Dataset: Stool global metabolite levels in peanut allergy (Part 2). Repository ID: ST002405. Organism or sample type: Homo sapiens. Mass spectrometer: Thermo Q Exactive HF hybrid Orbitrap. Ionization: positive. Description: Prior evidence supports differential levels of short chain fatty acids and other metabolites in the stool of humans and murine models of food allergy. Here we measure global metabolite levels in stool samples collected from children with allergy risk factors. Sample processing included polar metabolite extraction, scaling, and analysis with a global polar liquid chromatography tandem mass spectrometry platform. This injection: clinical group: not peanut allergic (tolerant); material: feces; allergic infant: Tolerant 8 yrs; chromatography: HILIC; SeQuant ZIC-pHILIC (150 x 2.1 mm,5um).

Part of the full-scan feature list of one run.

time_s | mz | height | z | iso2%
759 | 116.0711 | 2.7e5 | - | -
759 | 165.0885 | 1.3e5 | - | -
759 | 293.1689 | 1.2e5 | - | -
761 | 127.0687 | 4.2e5 | - | -
761 | 277.1405 | 2.2e5 | - | -
761 | 168.1085 | 1.1e5 | - | -
762 | 164.0745 | 1.6e5 | - | -
762 | 279.2081 | 1.2e5 | - | -
762 | 137.9843 | 1.1e5 | - | -
763 | 265.1306 | 2.2e5 | - | -
763 | 277.1382 | 2.0e5 | - | -
763 | 112.0400 | 1.7e5 | - | -
763 | 247.1647 | 1.2e5 | - | -
763 | 191.0150 | 1.1e5 | - | -
763 | 102.1285 | 1.1e5 | - | -
765 | 168.0673 | 2.4e5 | - | -
766 | 263.1591 | 1.8e5 | - | -
766 | 128.9539 | 1.1e5 | - | -
767 | 88.0763 | 2.5e5 | - | -
767 | 159.1578 | 1.4e5 | - | -
767 | 92.0713 | 1.3e5 | - | -
767 | 247.1667 | 1.2e5 | - | -
767 | 248.1616 | 1.1e5 | - | -
767 | 137.9844 | 1.1e5 | - | -
768 | 194.0849 | 4.3e5 | - | -
768 | 167.9910 | 2.6e5 | - | -
768 | 265.1284 | 2.4e5 | 1 | 26
768 | 172.0719 | 2.1e5 | - | -
768 | 191.1395 | 2.0e5 | - | -
768 | 146.0275 | 1.4e5 | - | -
768 | 275.1725 | 1.2e5 | - | -
770 | 234.0765 | 2.9e5 | - | -
770 | 263.1614 | 2.1e5 | - | -
770 | 197.0980 | 1.5e5 | - | -
770 | 253.1194 | 1.4e5 | - | -
771 | 253.1173 | 1.5e5 | - | -
771 | 275.1701 | 1.1e5 | - | -
772 | 132.1023 | 3.4e5 | - | -
772 | 142.1595 | 3.1e5 | 1 | -
772 | 180.0870 | 2.7e5 | - | -
772 | 365.1071 | 1.4e5 | - | -
773 | 234.1090 | 5.2e5 | 1 | -
773 | 164.0924 | 1.2e5 | - | -
773 | 180.1386 | 1.1e5 | - | -
773 | 132.0772 | 1.1e5 | - | -
775 | 803.2522 | 1.1e5 | 1 | -
776 | 218.1503 | 1.5e5 | - | -
776 | 373.1300 | 1.3e5 | 1 | -
778 | 205.1187 | 4.4e5 | 1 | -
778 | 236.1846 | 3.5e5 | - | -
778 | 168.0689 | 1.4e5 | - | -
778 | 285.1430 | 1.3e5 | - | -
778 | 140.0346 | 1.2e5 | - | -
778 | 285.1455 | 1.2e5 | - | -
778 | 277.1211 | 1.1e5 | - | -
778 | 249.0463 | 1.0e5 | - | -
779 | 414.1219 | 1.9e5 | - | -
779 | 106.0869 | 1.6e5 | - | -
779 | 281.1484 | 1.6e5 | - | -
780 | 262.1520 | 1.7e5 | - | -
780 | 373.1265 | 1.7e5 | 1 | -
780 | 281.1508 | 1.6e5 | - | -
782 | 262.1499 | 1.4e5 | - | -
782 | 301.1492 | 1.3e5 | 1 | -
784 | 373.1565 | 2.0e5 | 1 | -
784 | 246.1074 | 1.4e5 | - | -
786 | 246.1094 | 1.6e5 | - | -
786 | 214.0909 | 1.5e5 | - | -
786 | 130.0868 | 1.5e5 | - | -
786 | 301.1520 | 1.4e5 | 1 | -
787 | 156.0772 | 5.8e5 | - | -
787 | 97.9919 | 3.7e5 | - | -
787 | 309.1644 | 3.2e5 | 1 | -
787 | 142.1595 | 2.4e5 | - | -
787 | 203.1393 | 1.8e5 | - | -
787 | 417.1848 | 1.6e5 | 1 | -
788 | 309.1665 | 3.3e5 | 1 | -
788 | 204.1347 | 2.8e5 | 1 | -
788 | 329.1691 | 2.5e5 | - | -
788 | 329.1718 | 2.4e5 | - | -
788 | 234.1451 | 1.3e5 | - | -
792 | 417.1884 | 1.6e5 | 1 | -
792 | 145.1340 | 1.4e5 | - | -
792 | 166.1080 | 1.1e5 | - | -
793 | 97.9920 | 4.0e5 | - | -
793 | 148.0971 | 3.7e5 | - | -
793 | 278.1236 | 1.4e5 | 1 | -
793 | 203.1396 | 1.2e5 | - | -
793 | 220.6268 | 1.0e5 | - | -
795 | 137.9843 | 1.1e5 | - | -
796 | 136.0761 | 2.3e5 | - | -
797 | 316.1782 | 1.0e5 | - | -
798 | 220.6259 | 1.8e5 | 2 | -
807 | 383.2304 | 1.6e5 | 1 | -
807 | 166.1079 | 1.1e5 | - | -
808 | 383.2272 | 2.1e5 | 1 | -
808 | 249.1453 | 1.7e5 | 1 | -
809 | 132.1023 | 4.1e5 | - | -
809 | 219.1344 | 4.0e5 | 1 | -
809 | 291.1539 | 2.3e5 | 1 | -
811 | 248.1426 | 1.9e5 | - | -
812 | 135.1020 | 5.0e5 | - | -
812 | 291.1559 | 2.4e5 | 1 | -
812 | 204.1347 | 2.3e5 | - | -
812 | 233.1500 | 2.3e5 | - | -
813 | 198.9655 | 1.0e5 | - | -
817 | 198.9649 | 1.5e5 | - | -
820 | 258.1437 | 1.1e5 | - | -
821 | 391.1720 | 3.4e5 | 1 | -
821 | 258.1458 | 1.2e5 | - | -
822 | 391.1696 | 3.2e5 | 1 | -
822 | 291.1674 | 1.1e5 | - | -
824 | 301.1516 | 2.6e5 | 1 | -
824 | 309.1668 | 1.2e5 | - | -
827 | 301.1494 | 2.8e5 | - | -
827 | 202.6332 | 2.7e5 | - | -
827 | 227.0666 | 2.4e5 | - | -
827 | 309.1641 | 1.6e5 | - | -
827 | 226.1260 | 1.0e5 | - | -
828 | 86.0971 | 2.4e5 | - | -
828 | 159.1132 | 1.1e5 | - | -
829 | 142.1232 | 1.1e5 | - | -
831 | 194.1656 | 3.2e5 | 1 | -
832 | 142.1230 | 1.9e5 | - | -
834 | 318.6238 | 1.1e5 | 2 | -
837 | 161.1288 | 1.0e5 | - | -
838 | 214.0912 | 1.6e5 | - | -
841 | 247.1647 | 1.5e5 | 1 | -
843 | 247.1851 | 2.1e5 | - | -
845 | 247.1663 | 1.6e5 | - | -
847 | 276.1928 | 1.4e5 | - | -
847 | 160.1448 | 1.2e5 | - | -
851 | 143.1183 | 1.1e5 | - | -
852 | 98.0970 | 6.0e5 | 1 | -
852 | 276.1907 | 1.7e5 | - | -
852 | 100.0763 | 1.5e5 | - | -
852 | 116.0711 | 1.1e5 | - | -
854 | 168.9464 | 1.1e5 | - | -
855 | 213.0987 | 4.2e5 | 1 | -
855 | 276.1193 | 3.9e5 | 1 | -
858 | 205.1187 | 1.6e5 | - | -
858 | 288.1676 | 1.3e5 | 1 | -
858 | 288.1654 | 1.1e5 | 1 | -
860 | 227.1394 | 1.5e5 | 1 | -
863 | 184.1448 | 3.1e5 | - | -
864 | 171.1131 | 5.8e5 | - | -
864 | 209.1395 | 3.3e5 | 2 | -
868 | 137.1076 | 4.2e5 | - | -
868 | 86.0971 | 1.4e5 | - | -
868 | 602.2259 | 1.4e5 | 1 | 13
869 | 319.1625 | 1.4e5 | 1 | -
869 | 602.2222 | 1.3e5 | 1 | 13
871 | 319.1599 | 1.8e5 | 1 | -
872 | 97.9919 | 5.2e5 | - | -
872 | 131.1183 | 1.4e5 | - | -
874 | 195.1132 | 3.4e5 | - | -
874 | 251.1755 | 1.8e5 | 1 | -
874 | 182.1656 | 1.7e5 | - | -
874 | 202.9219 | 1.1e5 | - | -
876 | 236.1840 | 5.9e5 | - | -
876 | 290.1454 | 4.0e5 | 1 | -
876 | 214.0910 | 1.9e5 | - | -
876 | 191.1030 | 1.2e5 | - | -
877 | 290.1465 | 3.4e5 | 1 | -
881 | 131.1184 | 1.7e5 | - | -
881 | 251.1763 | 1.2e5 | - | -
886 | 266.1854 | 2.1e5 | - | -
886 | 197.1288 | 1.5e5 | - | -
886 | 324.1351 | 1.2e5 | - | -
886 | 324.1319 | 1.1e5 | - | -
891 | 205.1551 | 5.0e5 | 1 | -
891 | 238.1550 | 4.9e5 | - | -
891 | 217.1549 | 2.9e5 | 1 | -
891 | 266.1866 | 2.9e5 | 1 | -
894 | 145.1014 | 1.1e5 | - | -
897 | 266.1864 | 2.1e5 | 1 | -
898 | 238.1549 | 2.8e5 | - | -
898 | 148.0970 | 1.8e5 | - | -
898 | 88.0763 | 1.2e5 | - | -
898 | 227.1590 | 1.1e5 | - | -
898 | 101.1079 | 1.1e5 | - | -
900 | 142.9389 | 4.4e5 | - | -
900 | 145.1644 | 1.5e5 | - | -
901 | 120.1023 | 3.0e5 | - | -
901 | 152.1285 | 2.0e5 | - | -
901 | 145.1030 | 2.0e5 | 1 | -
903 | 146.1311 | 2.0e5 | 1 | -
903 | 266.1871 | 1.4e5 | - | -
905 | 164.9209 | 1.8e5 | - | -
905 | 233.1616 | 1.2e5 | - | -
906 | 72.0815 | 1.2e5 | - | -
908 | 149.1076 | 1.7e5 | - | -
910 | 145.1026 | 1.8e5 | - | -
911 | 146.9806 | 3.8e5 | - | -
911 | 145.1654 | 1.7e5 | - | -
912 | 167.1183 | 3.1e5 | - | -
916 | 238.1552 | 2.3e5 | - | -
916 | 163.1234 | 1.2e5 | - | -
917 | 89.0716 | 1.5e5 | - | -
919 | 162.1492 | 5.5e5 | - | -
920 | 205.1552 | 1.1e5 | - | -
925 | 143.1183 | 2.1e5 | - | -
925 | 188.1158 | 1.5e5 | - | -
925 | 161.1288 | 1.1e5 | - | -
926 | 137.9842 | 3.3e5 | - | -
926 | 227.1392 | 2.0e5 | 1 | -
926 | 153.1026 | 1.2e5 | - | -
926 | 226.1558 | 1.1e5 | - | -
927 | 267.1714 | 1.1e5 | - | -
931 | 213.0988 | 1.7e5 | - | -
931 | 202.9218 | 1.7e5 | - | -
931 | 203.9557 | 1.0e5 | - | -
933 | 100.0762 | 5.2e5 | 1 | -
934 | 126.1030 | 2.1e5 | - | -
934 | 214.0904 | 1.1e5 | - | -
935 | 104.1265 | 2.0e5 | - | -
937 | 237.1603 | 1.8e5 | - | -
938 | 104.0889 | 2.4e5 | - | -
938 | 227.1398 | 1.5e5 | - | -
940 | 104.0885 | 3.4e5 | - | -
940 | 136.0971 | 1.6e5 | - | -
940 | 197.1277 | 1.2e5 | - | -
940 | 126.1031 | 1.2e5 | - | -
940 | 375.1895 | 1.1e5 | 1 | -
942 | 104.1260 | 1.7e5 | - | -
942 | 202.9215 | 1.6e5 | - | -
942 | 162.9294 | 1.3e5 | - | -
943 | 104.0889 | 3.6e5 | - | -
943 | 123.0920 | 1.8e5 | - | -
944 | 104.1270 | 3.0e5 | 1 | -
944 | 157.0976 | 1.6e5 | - | -
945 | 252.1711 | 3.3e5 | - | -
945 | 104.0716 | 3.3e5 | - | -
945 | 138.0917 | 1.7e5 | - | -
947 | 197.1286 | 2.1e5 | - | -
947 | 354.2864 | 1.1e5 | - | -
950 | 213.0985 | 1.5e5 | - | -
950 | 105.1046 | 1.4e5 | - | -
951 | 191.1394 | 1.1e5 | - | -
953 | 195.1131 | 1.8e5 | - | -
953 | 152.1285 | 1.3e5 | - | -
954 | 234.0770 | 5.0e5 | - | -
954 | 104.1265 | 3.6e5 | - | -
954 | 197.1288 | 2.7e5 | 1 | -
955 | 203.9560 | 1.5e5 | - | -
957 | 217.1539 | 1.5e5 | - | -
958 | 274.2114 | 3.6e5 | 1 | -
958 | 104.1272 | 2.0e5 | - | -
958 | 105.0428 | 1.1e5 | - | -
959 | 274.2130 | 3.8e5 | 1 | -
959 | 195.1135 | 1.2e5 | 1 | -
960 | 138.1118 | 4.6e5 | - | -
960 | 138.0917 | 3.1e5 | 1 | -
960 | 217.1551 | 1.9e5 | - | -
960 | 96.9579 | 1.2e5 | - | -
960 | 104.1259 | 1.2e5 | - | -
962 | 236.1842 | 4.3e5 | - | -
962 | 104.0715 | 4.1e5 | 1 | -
962 | 130.0867 | 2.1e5 | - | -
962 | 104.1267 | 2.0e5 | - | -
962 | 104.0884 | 1.9e5 | - | -
962 | 169.0973 | 1.7e5 | - | -
963 | 72.0815 | 1.5e5 | - | -
964 | 136.0971 | 2.0e5 | - | -
964 | 161.1288 | 1.3e5 | - | -
964 | 219.1697 | 1.2e5 | - | -
968 | 123.0923 | 1.6e5 | - | -
968 | 131.1042 | 1.1e5 | - | -
969 | 130.0867 | 1.8e5 | - | -
970 | 153.1025 | 5.8e5 | - | -
970 | 122.0718 | 2.2e5 | - | -
970 | 273.1546 | 2.2e5 | 1 | -
970 | 136.0973 | 1.7e5 | - | -
970 | 197.1290 | 1.5e5 | - | -
972 | 310.1857 | 1.9e5 | 1 | -
973 | 260.1973 | 2.6e5 | 1 | -
973 | 273.1564 | 2.6e5 | 1 | -
973 | 310.1885 | 2.0e5 | - | -
973 | 239.1398 | 1.2e5 | 1 | -
974 | 166.1078 | 3.1e5 | 1 | -
974 | 152.1286 | 1.4e5 | - | -
974 | 214.0914 | 1.0e5 | - | -
976 | 234.0775 | 5.3e5 | 1 | -
976 | 219.1706 | 3.8e5 | - | -
976 | 340.1851 | 2.0e5 | 1 | -
976 | 340.1880 | 1.7e5 | 1 | -
976 | 224.1477 | 1.6e5 | - | -
976 | 86.0971 | 1.2e5 | - | -
976 | 144.0481 | 1.2e5 | - | -
977 | 213.0988 | 1.9e5 | - | -
979 | 122.0719 | 4.1e5 | 1 | -
983 | 120.1024 | 2.4e5 | - | -
983 | 114.1282 | 1.2e5 | - | -
987 | 227.1398 | 1.7e5 | - | -
988 | 122.0719 | 5.7e5 | 1 | -
989 | 272.1721 | 3.6e5 | - | -
989 | 213.1236 | 1.9e5 | - | -
989 | 144.0482 | 1.4e5 | - | -
989 | 96.9579 | 1.1e5 | - | -
991 | 266.1151 | 3.1e5 | - | -
992 | 272.1709 | 3.0e5 | 1 | 5
992 | 86.0971 | 1.4e5 | - | -
998 | 129.1027 | 1.5e5 | - | -
1002 | 122.0719 | 3.5e5 | - | -
1002 | 142.1230 | 1.8e5 | 1 | -
1002 | 203.9561 | 1.6e5 | - | -
1002 | 180.0870 | 1.1e5 | - | -
1003 | 135.0922 | 1.5e5 | - | -
1006 | 253.1554 | 1.6e5 | - | -
1006 | 130.0867 | 1.4e5 | - | -
1006 | 129.1028 | 1.1e5 | - | -
1011 | 147.1131 | 3.2e5 | - | -
1012 | 122.0713 | 1.1e5 | - | -
1014 | 299.1907 | 3.1e5 | 1 | -
1014 | 172.1448 | 1.1e5 | - | -
1015 | 138.0918 | 1.8e5 | 1 | -
1016 | 88.0763 | 4.5e5 | 1 | -
1020 | 153.1024 | 5.6e5 | 1 | -
1020 | 280.1663 | 1.7e5 | 1 | -
1020 | 280.1643 | 1.5e5 | 1 | -
1020 | 154.0866 | 1.5e5 | - | -
1020 | 152.6290 | 1.1e5 | - | -
1025 | 203.9561 | 1.6e5 | - | -
1025 | 159.1132 | 1.4e5 | - | -
1025 | 121.0653 | 1.3e5 | - | -
1025 | 96.9580 | 1.0e5 | - | -
1027 | 161.1288 | 1.9e5 | - | -
1027 | 204.1343 | 1.2e5 | - | -
1028 | 268.1659 | 3.2e5 | 1 | -
1030 | 341.2166 | 1.2e5 | 1 | -
1033 | 341.2197 | 1.1e5 | 1 | -
1034 | 268.1664 | 1.6e5 | - | -
1038 | 265.1123 | 5.1e5 | - | -
1038 | 117.1027 | 1.1e5 | - | -
1041 | 234.0775 | 1.9e5 | - | -
1041 | 216.1572 | 1.4e5 | - | -
1041 | 159.1133 | 1.1e5 | - | -
1042 | 328.1877 | 1.8e5 | 1 | -
1042 | 203.9560 | 1.2e5 | - | -
1046 | 177.1237 | 5.1e5 | 1 | 5
1046 | 298.1881 | 2.7e5 | - | -
1046 | 163.1082 | 1.2e5 | - | -
1047 | 167.1182 | 5.1e5 | 1 | -
1047 | 76.0764 | 4.7e5 | - | -
1047 | 243.1342 | 3.6e5 | 1 | -
1048 | 224.1396 | 2.8e5 | 1 | -
1048 | 328.1853 | 1.9e5 | - | -
1051 | 283.1661 | 1.8e5 | - | -
1051 | 240.1431 | 1.2e5 | - | -
1051 | 298.1747 | 1.2e5 | - | -
1052 | 183.1132 | 5.2e5 | 1 | -
1052 | 298.1774 | 1.1e5 | - | -
1054 | 155.0795 | 1.6e5 | - | -
1054 | 328.1877 | 1.5e5 | - | -
1054 | 260.1705 | 1.1e5 | - | -
1054 | 225.1241 | 1.1e5 | - | -
1055 | 260.1726 | 1.3e5 | - | -
1056 | 115.0870 | 5.5e5 | - | -
1056 | 134.1008 | 3.2e5 | - | -
1056 | 314.1776 | 1.1e5 | 1 | -
1057 | 205.1551 | 1.7e5 | 1 | -
1061 | 243.1348 | 1.3e5 | - | -
1062 | 213.0989 | 2.0e5 | - | -
1062 | 182.1028 | 1.1e5 | - | -
1066 | 353.2198 | 1.1e5 | 1 | -
1067 | 353.2166 | 1.1e5 | 1 | -
1073 | 147.1132 | 1.3e5 | - | -
1074 | 234.0776 | 2.5e5 | - | -
1075 | 273.1544 | 1.0e5 | - | -
1083 | 169.0975 | 2.5e5 | - | -
1083 | 116.1074 | 1.5e5 | - | -
1084 | 273.1434 | 1.4e5 | 1 | -
1086 | 162.9294 | 2.4e5 | - | -
1088 | 273.1454 | 1.5e5 | 1 | -
1090 | 219.1342 | 2.4e5 | 1 | -
1090 | 144.1023 | 2.3e5 | - | -
1090 | 117.1027 | 1.4e5 | - | -
1091 | 73.0655 | 1.3e5 | - | -
1091 | 109.0765 | 1.1e5 | - | -
1096 | 299.1604 | 3.6e5 | - | -
1096 | 163.1332 | 3.0e5 | 1 | -
1096 | 289.1513 | 1.8e5 | - | -
1096 | 96.9579 | 1.3e5 | - | -
1097 | 228.1713 | 1.3e5 | 1 | -
1104 | 120.1023 | 3.7e5 | - | -
1104 | 168.9464 | 3.2e5 | - | -
1104 | 203.9561 | 1.9e5 | - | -
1109 | 199.1081 | 2.4e5 | 1 | -
1110 | 333.1668 | 1.2e5 | 1 | -
1110 | 175.1445 | 1.1e5 | - | -
1114 | 333.1639 | 1.2e5 | 1 | -
1115 | 202.9219 | 4.3e5 | - | -
1115 | 253.1385 | 1.2e5 | - | -
1117 | 137.9841 | 6.4e5 | 1 | -
1117 | 178.1078 | 3.0e5 | 1 | -
1117 | 102.0919 | 1.8e5 | - | -
1117 | 234.0775 | 1.8e5 | - | -
1119 | 354.2861 | 1.5e5 | - | -
1126 | 246.1819 | 1.9e5 | - | -
1127 | 246.1809 | 2.3e5 | - | -
